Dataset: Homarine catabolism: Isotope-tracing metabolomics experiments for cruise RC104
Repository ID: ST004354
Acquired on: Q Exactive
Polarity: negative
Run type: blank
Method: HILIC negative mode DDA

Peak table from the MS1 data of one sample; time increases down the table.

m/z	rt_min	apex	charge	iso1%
151.014	24.74	1.1e5	-	-
75.019	24.74	9.9e4	-	-
486.854	24.74	8.6e4	-	-
213.074	24.76	1.6e5	-	-
348.893	24.76	1.4e5	-	-
524.868	24.76	9.2e4	-	-
165.077	24.76	8.9e4	-	-
132.029	24.77	1.1e5	-	-
315.401	24.77	9.3e4	-	-
337.390	24.78	1.2e5	-	-
61.017	24.80	3.0e5	-	-
128.045	24.80	1.2e5	-	-
93.990	24.80	9.0e4	-	-
503.824	24.81	1.0e5	-	-
685.790	24.81	1.0e5	-	-
760.750	24.84	2.3e5	-	-
99.007	24.84	1.1e5	-	-
228.909	24.84	1.1e5	-	-
96.027	24.84	1.0e5	-	-
158.955	24.84	1.0e5	-	-
125.979	24.84	8.9e4	-	-
151.957	24.84	8.9e4	-	-
213.074	24.85	1.1e5	-	-
83.032	24.85	9.1e4	-	-
77.013	24.86	9.7e4	-	-
65.997	24.88	1.2e6	-	-
153.041	24.88	9.2e4	-	-
